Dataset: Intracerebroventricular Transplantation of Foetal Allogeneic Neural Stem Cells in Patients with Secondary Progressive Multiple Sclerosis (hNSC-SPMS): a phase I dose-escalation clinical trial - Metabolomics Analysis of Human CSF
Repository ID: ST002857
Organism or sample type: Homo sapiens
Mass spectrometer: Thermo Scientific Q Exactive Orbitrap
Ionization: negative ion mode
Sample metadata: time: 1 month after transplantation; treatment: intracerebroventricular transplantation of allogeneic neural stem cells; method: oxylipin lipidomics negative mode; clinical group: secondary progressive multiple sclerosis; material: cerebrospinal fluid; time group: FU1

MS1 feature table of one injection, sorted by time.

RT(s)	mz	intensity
47	424.677	3.4e4
47	223.917	3.2e4
47	354.770	3.2e4
47	478.641	3.2e4
47	502.088	2.9e4
48	198.097	2.3e5
48	117.927	2.2e5
48	196.096	1.9e5
48	250.954	1.5e5
48	308.099	1.4e5
48	176.836	1.2e5
48	200.099	1.1e5
48	168.831	9.6e4
48	297.918	9.1e4
48	180.859	8.4e4
48	252.951	6.8e4
48	584.732	6.4e4
48	642.691	6.1e4
48	346.728	5.5e4
48	199.513	5.3e4
48	382.695	4.9e4
48	420.682	4.4e4
48	585.664	4.3e4
48	581.670	4.3e4
48	290.088	4.2e4
48	469.746	3.9e4
48	179.859	3.7e4
48	161.054	3.6e4
48	220.983	3.4e4
48	197.516	2.3e5
48	195.523	1.9e5
48	199.509	1.1e5
48	526.774	8.6e4
48	404.686	6.6e4
48	527.705	6.0e4
48	528.771	5.6e4
48	467.750	5.3e4
48	524.777	5.3e4
48	274.104	5.0e4
48	644.688	4.9e4
48	149.934	4.6e4
48	398.695	4.4e4
48	582.735	4.2e4
48	702.648	3.5e4
48	299.915	3.1e4
48	235.918	2.9e5
48	167.833	2.5e5
48	166.835	1.6e5
48	315.859	1.0e5
48	408.859	9.7e4
48	410.856	9.6e4
48	237.915	8.9e4
48	251.863	8.3e4
48	468.815	8.3e4
48	277.912	8.3e4
48	525.708	7.8e4
48	216.855	7.6e4
48	466.818	7.3e4
48	395.825	7.0e4
48	455.781	6.1e4
48	523.711	5.9e4
48	355.855	5.3e4
48	218.852	5.2e4
48	140.011	4.9e4
48	319.879	4.9e4
48	143.864	4.9e4
48	583.667	4.9e4
48	470.812	4.1e4
48	191.927	3.7e4
48	107.906	3.4e4
48	419.804	3.1e4
49	161.849	1.6e5
49	163.846	1.5e5
49	209.833	1.4e5
49	147.937	1.1e5
49	123.877	7.5e4
49	386.877	6.4e4
49	161.875	6.1e4
49	294.824	5.8e4
49	340.712	5.1e4
49	352.898	5.1e4
49	586.730	4.8e4
49	352.783	4.4e4
49	168.849	3.9e4
49	213.852	3.0e4
49	351.861	1.5e5
49	171.005	1.4e5
49	353.858	1.3e5
49	253.860	8.1e4
49	141.867	7.3e4
49	317.856	7.0e4
49	397.822	6.2e4
49	373.817	5.0e4
49	339.863	3.9e4
49	330.801	3.4e4
49	417.807	3.2e4
49	310.903	3.2e4
49	433.772	3.1e4
49	275.957	1.1e5
49	388.874	8.3e4
49	337.867	6.8e4
49	154.918	6.6e4
49	453.784	5.8e4
49	292.827	5.6e4
49	184.903	5.5e4
49	359.849	4.5e4
49	241.793	4.1e4
49	142.875	4.0e4
49	224.819	3.4e4
50	181.838	1.3e5
50	159.878	9.1e4
50	182.906	7.5e4
50	280.911	7.2e4
50	224.031	4.7e4
50	621.958	2.6e4
50	129.866	1.1e5
50	212.886	3.7e4
50	198.889	3.4e4
50	623.955	3.3e4
51	288.859	5.5e4
51	126.880	5.1e4
51	165.843	4.9e4
51	286.862	4.7e4
51	296.890	3.9e4
51	128.877	3.8e4
51	228.903	3.5e4
51	189.870	2.6e4
51	287.942	2.1e4
51	159.859	5.6e4
51	215.868	5.0e4
51	220.871	4.4e4
51	100.998	4.1e4
51	238.931	4.0e4
51	164.926	3.7e4
51	587.978	3.7e4
51	187.873	3.4e4
51	230.900	2.3e4
51	298.887	2.2e4
51	660.001	2.1e4
51	225.032	2.0e4
51	585.981	4.2e4
51	199.873	3.7e4
51	221.834	2.5e4
52	132.966	9.4e4
53	189.040	2.9e5
53	325.066	2.8e5
53	111.008	2.8e5
53	185.993	2.5e5
53	215.886	2.5e5
53	382.101	2.4e5
53	202.072	2.4e5
53	178.920	2.3e5
53	180.066	2.3e5
53	375.026	2.3e5
53	192.023	2.2e5
53	333.963	2.1e5
53	119.034	1.7e5
53	409.011	1.6e5
53	365.136	1.6e5
53	240.049	1.6e5
53	173.009	1.5e5
53	276.086	1.5e5
53	151.025	1.5e5
53	130.050	1.4e5
53	243.062	1.4e5
53	261.041	1.3e5
53	551.148	1.2e5
53	245.983	1.2e5
53	123.901	1.2e5
53	279.039	1.2e5
53	243.968	1.2e5
53	267.074	1.1e5
53	171.946	1.1e5
53	187.022	1.1e5
53	203.014	1.0e5
53	242.067	9.1e4
53	218.103	8.7e4
53	133.049	8.4e4
53	432.985	8.2e4
53	124.890	8.2e4
53	160.061	8.1e4
53	205.035	8.0e4
53	187.990	8.0e4
53	180.917	7.9e4
53	257.076	7.6e4
53	260.078	7.5e4
53	208.983	7.4e4
53	252.980	7.2e4
53	315.096	7.0e4
53	466.969	6.9e4
53	187.977	6.9e4
53	457.941	6.4e4
53	325.016	6.3e4
53	269.942	6.2e4
53	282.060	5.9e4
53	263.009	5.9e4
53	294.940	5.6e4
53	104.927	5.4e4
53	142.050	5.4e4
53	383.024	5.3e4
